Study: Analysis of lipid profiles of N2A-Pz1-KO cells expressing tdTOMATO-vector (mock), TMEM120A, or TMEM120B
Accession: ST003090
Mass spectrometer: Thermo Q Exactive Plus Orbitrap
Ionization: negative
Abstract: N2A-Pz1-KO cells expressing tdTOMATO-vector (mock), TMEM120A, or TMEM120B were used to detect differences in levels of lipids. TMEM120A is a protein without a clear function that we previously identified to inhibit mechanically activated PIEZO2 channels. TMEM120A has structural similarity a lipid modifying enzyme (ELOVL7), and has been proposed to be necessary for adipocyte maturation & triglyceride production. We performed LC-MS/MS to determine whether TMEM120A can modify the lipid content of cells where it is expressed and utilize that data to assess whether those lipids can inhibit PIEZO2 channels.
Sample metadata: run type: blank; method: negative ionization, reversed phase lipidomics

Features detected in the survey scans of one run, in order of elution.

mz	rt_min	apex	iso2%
301.2171	15.99	2.0e4	-
624.9552	15.99	1.8e4	-
690.7224	16.00	5.9e4	-
319.8641	16.00	2.6e4	-
313.1914	16.00	1.8e4	-
231.1237	16.00	1.8e4	-
367.9530	16.00	1.7e4	-
417.2103	16.01	4.9e4	-
301.9115	16.01	1.8e4	-
702.7224	16.02	3.9e4	-
215.1651	16.02	3.2e4	-
407.8162	16.02	3.0e4	-
694.9577	16.02	2.3e4	-
341.2226	16.02	1.8e4	-
687.7035	16.02	4.7e4	-
431.8738	16.02	1.9e4	-
363.2514	16.03	2.4e4	-
297.0469	16.03	1.7e4	-
267.9805	16.03	1.7e4	-
239.0956	16.04	5.0e4	-
271.2278	16.04	4.2e4	-
243.1965	16.04	2.8e4	-
317.8670	16.04	2.2e4	-
245.1029	16.04	2.0e4	-
378.8002	16.04	1.9e4	-
214.1448	16.05	2.1e4	-
472.0034	16.05	1.8e4	-
241.1809	16.06	3.4e4	-
407.2831	16.06	2.2e4	-
261.0025	16.06	2.1e4	-
429.9687	16.06	2.0e4	-
412.3430	16.06	1.9e4	-
489.1901	16.06	1.8e4	-
313.0611	16.06	1.8e4	-
242.2206	16.07	4.3e4	-
428.3379	16.07	2.1e4	-
534.0188	16.07	1.9e4	-
245.8947	16.08	4.6e4	-
239.2016	16.08	2.3e4	-
401.1298	16.08	2.0e4	-
